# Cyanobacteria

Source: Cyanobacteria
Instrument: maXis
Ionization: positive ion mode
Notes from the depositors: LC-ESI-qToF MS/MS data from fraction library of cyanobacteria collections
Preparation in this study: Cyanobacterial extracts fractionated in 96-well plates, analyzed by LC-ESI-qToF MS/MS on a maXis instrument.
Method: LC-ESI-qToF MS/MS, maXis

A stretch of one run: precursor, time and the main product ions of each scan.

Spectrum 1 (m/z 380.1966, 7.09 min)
>50%	380.195
20-50%	276.194,277.195,378.300
5-20%	109.097,111.079,131.083,161.021,173.020,175.148,177.076,188.112,234.146,256.144,257.114,257.938,271.341,278.200,301.190,313.162,321.182,345.299,355.147,360.284,361.189,364.191,365.145,378.376

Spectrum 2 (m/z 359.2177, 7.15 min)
>50%	359.218
20-50%	191.069,213.124,235.131,262.216,341.208
5-20%	101.020,133.096,152.048,160.045,190.099,195.135,198.154,215.107,217.156,229.080,231.062,232.101,233.100,236.194,255.085,256.176,272.187,288.193,290.255,295.161,313.162,357.136

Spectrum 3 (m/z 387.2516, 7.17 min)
>50%	387.250
5-20%	257.114,385.234
<5%	135.084,153.088,187.070,188.106,216.112,223.057,231.117,232.143,256.112,256.145,271.105,276.206,280.075,283.154,301.238,305.210,309.202,319.164,320.174,327.234,333.234,344.962,383.219,385.176,385.294

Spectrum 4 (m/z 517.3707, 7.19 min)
>50%	517.370
5-20%	271.108,330.671,394.316,403.231,449.119,507.495,515.326
<5%	127.074,134.999,158.966,186.121,200.974,245.111,257.161,299.162,316.172,338.161,364.928,373.239,430.866,449.231,454.180,474.204,498.505,515.219,515.291,515.810

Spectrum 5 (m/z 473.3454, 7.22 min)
>50%	473.345
5-20%	95.030,119.088,139.114,145.104,206.013,253.184,275.026,278.160,289.029,293.209,295.170,295.210,309.152,321.200,344.231,356.226,362.673,382.187,387.252,396.224,413.167,421.261,427.174,453.192,470.018,470.243,471.238

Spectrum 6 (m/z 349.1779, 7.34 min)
>50%	349.176
20-50%	235.129,347.253
5-20%	101.002,102.085,147.120,153.163,179.147,181.122,187.149,194.090,199.127,201.163,205.120,224.198,225.051,231.176,236.130,264.969,282.913,302.884,309.212,314.098,329.245,333.276,339.219,346.311,347.223

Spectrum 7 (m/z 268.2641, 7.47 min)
>50%	268.264
5-20%	177.163
<5%	124.121,125.094,128.114,140.139,143.131,155.113,156.140,170.156,171.148,184.172,187.057,187.986,194.132,195.176,203.147,205.200,211.066,212.198,217.100,224.946,226.250,229.217,243.099,244.877,258.174,266.218

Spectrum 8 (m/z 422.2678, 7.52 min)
>50%	422.264
20-50%	420.276
5-20%	130.075,161.058,163.019,163.111,175.105,185.080,186.097,195.115,201.132,217.079,225.109,238.120,267.180,268.162,288.917,297.186,299.151,309.190,310.177,345.238,351.174,352.175,352.205,392.867,395.222,419.261

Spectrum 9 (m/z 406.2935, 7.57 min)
>50%	406.294
5-20%	122.104,276.192,297.185,321.180,334.187,347.179,377.335,387.252,387.312,404.276,404.314
<5%	155.086,166.088,197.203,199.037,241.198,242.128,245.042,260.152,264.192,307.179,307.233,315.157,386.300,392.153,404.253,404.391

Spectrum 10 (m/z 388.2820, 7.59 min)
>50%	388.281
5-20%	233.173,262.182,370.271,385.298,386.265
<5%	101.052,120.083,136.074,166.094,167.108,178.099,183.101,189.083,190.119,218.152,263.067,265.161,284.173,301.203,305.244,308.263,321.756,349.204,351.204,371.178,385.234,385.263

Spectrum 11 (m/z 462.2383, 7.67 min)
>50%	462.238
<5%	96.951,105.077,107.092,118.072,134.110,159.142,188.879,229.157,239.081,252.181,259.170,269.183,277.221,280.171,311.222,335.170,337.252,341.290,366.282,402.344,408.330,429.021,442.352,443.961,459.352,460.210,460.280

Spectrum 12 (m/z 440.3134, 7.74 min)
>50%	440.313
20-50%	297.205,437.308
5-20%	141.055,183.114,186.083,198.089,200.106,209.133,217.064,217.084,223.107,259.173,271.206,298.214,314.209,326.206,333.180,360.251,362.236,381.323,399.323,405.343,410.283,423.308,437.240,438.269,438.773

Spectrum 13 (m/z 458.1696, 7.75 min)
>50%	458.169
5-20%	361.235
<5%	109.103,123.047,141.097,180.083,191.111,191.994,192.090,207.094,220.098,221.121,235.137,238.915,249.150,270.188,285.191,297.220,313.179,333.210,351.200,363.110,369.244,399.264,419.240,428.201,455.295,456.286

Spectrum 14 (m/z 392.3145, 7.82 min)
>50%	392.311
20-50%	221.175,236.159,250.180,374.295,375.304
5-20%	119.086,149.020,150.091,191.041,192.132,195.120,220.163,222.179,234.149,238.176,246.183,249.156,249.917,251.174,253.165,286.170,290.202,303.188,316.270,321.172,347.332,349.260

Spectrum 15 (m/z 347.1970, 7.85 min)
>50%	347.195
20-50%	345.239
5-20%	131.090,143.083,153.099,174.143,216.110,263.180,267.059,284.183,287.204,302.206,304.241,305.256,330.237,331.272,341.178
<5%	161.096,205.106,216.033,221.117,248.161,249.175,262.126,299.200,300.720,325.099,327.187

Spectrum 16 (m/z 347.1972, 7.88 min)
>50%	347.197
5-20%	127.119,169.103,185.134,187.111,187.144,200.064,227.185,252.206,272.105,279.120,287.205,287.235,293.195,304.265,304.344,305.178,305.267,306.797,309.172,311.254,321.179,323.204,327.180,327.274,345.110,345.140,345.240

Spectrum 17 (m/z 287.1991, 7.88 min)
>50%	287.196
5-20%	120.845,129.067,131.080,151.069,160.803,202.163,206.219,218.236,245.170,249.250,267.128,269.224,269.297,272.138,283.154,284.113,285.161,285.221

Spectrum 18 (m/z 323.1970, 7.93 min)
>50%	323.196
5-20%	135.122,173.128,198.042,217.108,292.221,301.217,321.254
<5%	119.090,121.101,137.133,159.094,178.993,211.248,212.021,275.221,279.231,307.254,315.698,321.146

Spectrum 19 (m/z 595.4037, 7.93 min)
>50%	317.178
20-50%	335.191
5-20%	108.872,263.145,301.196,316.182,318.185,319.185,333.150,336.192,337.195,358.210,510.283
<5%	192.044,257.187,260.947,273.051,275.074,291.188,295.993,302.237,315.157,321.185,325.253,399.232,496.552,553.167,581.404

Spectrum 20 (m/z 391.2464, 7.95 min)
>50%	391.246
20-50%	262.175,323.195
5-20%	101.010,133.096,166.083,167.033,218.154,221.178,263.188,277.201,279.163,285.179,293.267,295.223,303.173,317.184,351.126,370.323,371.254,377.768,384.244,388.283,388.324,389.239,389.266,389.323

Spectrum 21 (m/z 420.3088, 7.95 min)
>50%	420.308
<5%	62.935,105.068,131.096,142.097,178.097,199.119,203.178,218.121,227.197,266.201,267.166,269.191,282.194,287.882,307.229,323.199,324.199,341.196,345.243,363.139,376.334,384.322,392.323,399.773,403.290,404.334,418.227

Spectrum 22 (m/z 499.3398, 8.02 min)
>50%	273.180,499.340
5-20%	45.913,150.090,206.051,226.953,229.214,267.162,273.696,274.187,275.207,282.205,303.186,371.802,372.299,380.811,496.580
<5%	229.037,257.193,266.189,275.695,280.242,329.172,362.295,362.328,362.415,362.446,371.289

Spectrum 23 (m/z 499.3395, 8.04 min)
>50%	499.339
5-20%	152.023,194.998,226.951,232.089,249.141,260.132,260.196,273.180,273.703,274.186,329.170,348.086,362.916,365.274,405.136,444.301,455.357,456.666,496.576,497.245,497.322
<5%	134.976,199.102,298.206,303.179,362.245,375.161

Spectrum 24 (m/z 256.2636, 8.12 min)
>50%	256.263
<5%	97.063,107.967,123.107,145.112,153.124,155.902,157.122,171.138,172.176,181.116,184.975,187.013,188.087,195.136,207.175,214.043,216.988,223.037,237.180,243.046,253.159,254.202

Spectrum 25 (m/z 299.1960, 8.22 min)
>50%	299.196
5-20%	105.077,121.066,149.133,150.137,154.131,162.997,164.150,168.139,189.123,205.197,206.954,213.176,219.205,220.224,224.836,238.224,239.238,255.230,256.221,258.272,280.138,288.092,297.083,297.289
<5%	297.176

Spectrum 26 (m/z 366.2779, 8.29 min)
>50%	366.276
20-50%	299.195
5-20%	179.068,183.139,207.112,236.128,286.309,300.199,325.222
<5%	107.083,135.082,151.104,161.994,214.093,235.130,265.209,266.104,277.218,282.181,287.308,321.151,324.289,324.314,325.286,335.258,340.152,344.159,359.247

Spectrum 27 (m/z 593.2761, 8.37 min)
>50%	593.274
20-50%	550.258,578.250
5-20%	91.060,210.139,211.130,341.173,345.236,375.207,397.226,433.302,434.297,455.292,459.152,461.209,474.221,477.215,484.325,501.701,506.088,518.213,549.247,567.281,575.261,589.425,590.441,591.394,591.434

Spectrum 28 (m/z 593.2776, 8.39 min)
>50%	593.278
20-50%	549.251,550.252,578.252
5-20%	160.095,197.040,198.962,277.178,292.153,335.221,343.187,416.982,436.215,449.197,449.249,465.215,467.200,491.230,494.585,535.265,537.283,549.630,565.183,565.235,565.277,575.258,579.268,590.427

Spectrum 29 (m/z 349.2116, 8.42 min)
>50%	349.213
5-20%	107.092,111.116,119.088,137.057,158.104,175.153,185.126,189.090,203.022,203.175,220.110,305.206,311.153,342.240,344.394,347.224

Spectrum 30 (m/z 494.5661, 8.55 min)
>50%	494.566
5-20%	105.070,142.978,215.066,219.101,221.225,226.897,239.183,242.293,243.282,270.306,281.192,295.083,297.234,307.153,325.189,351.697,420.252,429.161,455.228,491.796
<5%	492.223

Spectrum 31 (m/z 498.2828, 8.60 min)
>50%	498.283
5-20%	494.566,495.569,496.313
<5%	102.071,123.043,129.067,136.014,212.094,219.139,220.095,226.950,242.079,242.925,273.950,277.227,279.193,294.940,342.973,385.184,385.696,439.288,444.963,453.272,456.305,473.688,491.381,495.323

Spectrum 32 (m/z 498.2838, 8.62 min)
>50%	498.283
20-50%	226.950,495.570
5-20%	135.122,494.568,496.318,496.572
<5%	101.004,123.044,145.109,158.961,195.031,210.136,247.121,300.202,300.937,327.162,340.232,341.169,346.261,364.965,430.916,447.528,458.124,467.282,485.456,495.191,496.374

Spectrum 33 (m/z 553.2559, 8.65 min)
>50%	553.254
5-20%	132.988,192.055,207.118,234.030,237.137,254.275,261.108,305.189,340.221,351.163,356.198,406.174,419.202,421.097,431.200,466.224,472.472,504.219,504.304,508.218,511.476,513.156,516.321,528.000,531.491,537.995,543.335

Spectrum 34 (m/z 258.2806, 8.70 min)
>50%	258.279
5-20%	133.103,145.966,161.147,175.150,178.992,179.065,192.038,192.212,206.056,214.011,215.075,230.161,233.900,247.090,256.261,256.311
<5%	188.984,220.210

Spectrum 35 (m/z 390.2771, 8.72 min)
>50%	390.276
5-20%	157.886,179.078,181.081,187.029,196.125,203.138,211.150,212.070,224.213,255.075,269.067,276.923,279.159,313.212,317.199,325.204,326.234,331.294,335.852,348.186,351.241,376.369,386.185,388.194,388.267

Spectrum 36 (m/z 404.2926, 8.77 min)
>50%	404.292
5-20%	91.085,123.098,161.127,194.118,239.053,243.209,248.039,275.111,285.228,285.265,305.164,383.047,384.946,387.924,401.749,401.869,402.274,402.344
<5%	319.192

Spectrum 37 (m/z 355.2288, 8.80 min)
>50%	355.227
5-20%	288.929,313.286,331.302
<5%	99.986,113.080,122.096,129.074,130.091,158.114,160.133,216.927,218.118,243.779,245.095,274.157,280.188,285.147,287.182,289.252,311.188,313.376,314.294,315.224,315.298,319.251,331.874,334.242

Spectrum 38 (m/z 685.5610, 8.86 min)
>50%	354.276
20-50%	355.281,356.288
5-20%	173.080,179.067,226.955,243.095,275.110,281.045,283.070,310.072,312.242,318.238,323.153,339.216,355.234,357.294,370.277,395.308,399.208,488.821,519.237,553.378,587.519,593.036,594.486,614.233,622.384

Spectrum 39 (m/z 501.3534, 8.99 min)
>50%	499.339
5-20%	107.965,123.045,158.969,189.049,205.123,216.927,226.954,294.024,349.230,362.932,369.194,459.126,501.346

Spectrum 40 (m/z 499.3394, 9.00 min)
>50%	499.339
5-20%	226.947,294.936,362.918,407.149,441.335,495.555,496.318,496.580,496.830,497.341
<5%	107.083,182.108,205.086,314.896,315.231,458.329,484.304,493.183,497.555,497.590,497.823

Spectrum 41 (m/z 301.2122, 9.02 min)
>50%	258.249,301.210
20-50%	240.237,257.246,259.254,298.309,299.314
5-20%	95.086,97.082,110.103,116.110,125.139,162.139,173.157,206.205,221.225,222.232,228.235,229.235,240.298,241.151,259.292,275.260,276.264,277.275,285.261,299.121

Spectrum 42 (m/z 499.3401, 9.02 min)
>50%	499.341
5-20%	496.569,496.835,497.319
<5%	107.088,143.088,149.136,165.128,186.078,201.076,226.957,247.093,266.120,301.172,311.202,352.197,355.234,369.015,415.184,443.323,456.397,471.348,496.320,497.405

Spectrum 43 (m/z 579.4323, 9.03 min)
>50%	301.211,579.432
20-50%	302.214
5-20%	127.029,171.107,202.039,203.147,249.140,251.130,264.124,277.194,279.226,298.316,301.171,303.218,320.291,326.094,370.125,402.328,434.202,438.259,475.149,515.304,517.258,564.415,576.319,576.376,577.307

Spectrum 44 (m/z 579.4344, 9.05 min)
>50%	301.211,579.433
20-50%	302.214
<5%	125.060,176.999,249.106,266.059,342.232,577.360

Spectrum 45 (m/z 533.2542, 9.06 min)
>50%	279.229,533.255
20-50%	515.246,516.238
5-20%	119.083,157.110,202.084,223.138,256.265,280.229,291.178,319.155,375.245,431.208,443.223,471.179,474.230,487.212,487.255,490.232,491.328,493.333,498.434,500.211,501.234,504.254,518.228,531.305

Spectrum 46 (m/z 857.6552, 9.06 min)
>50%	301.210
20-50%	302.213,857.656
5-20%	151.077,303.217,371.145,394.201,463.285,496.552,579.426,581.330,855.567
<5%	126.055,164.076,289.120,299.127,311.156,351.193,369.240,427.225,459.305,471.291,489.239,504.192,545.094,557.332,648.310,690.551

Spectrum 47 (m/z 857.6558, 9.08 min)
>50%	301.213
20-50%	302.213,857.655
5-20%	151.109,174.101,187.029,222.102,231.062,247.131,261.089,274.174,286.314,286.813,301.335,303.225,334.209,340.265,361.234,467.247,487.190,499.337,515.422,579.340,596.434,613.218,629.381,690.483,854.574

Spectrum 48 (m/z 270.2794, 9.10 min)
>50%	270.279
5-20%	187.024,191.179,229.220,233.224,268.297

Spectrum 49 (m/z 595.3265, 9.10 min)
>50%	595.328
20-50%	533.247,551.439,592.516,593.284
5-20%	165.092,267.092,295.200,311.188,314.208,317.178,324.673,334.271,337.189,371.220,417.186,431.213,467.286,479.235,499.359,504.210,508.288,534.263,537.279,545.485,549.327,555.422,577.310

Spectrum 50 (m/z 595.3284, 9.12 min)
>50%	593.274,595.329
20-50%	313.201
5-20%	187.057,295.196,299.193,301.213,332.211,381.223,421.238,477.262,508.296,533.259,534.255,551.438,552.441,566.291,567.289,574.471,576.481,592.281,592.524,593.511
<5%	253.146,438.226,515.309,555.424,565.293

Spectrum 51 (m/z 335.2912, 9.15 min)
>50%	335.292
20-50%	276.230
5-20%	114.058,119.088,153.087,159.117,165.130,177.097,177.121,245.201,247.209,257.254,276.913,285.228,285.796,294.220,294.734,295.193,296.850,303.224,304.233,313.256,315.203,319.219,326.256,332.294,333.190,333.288
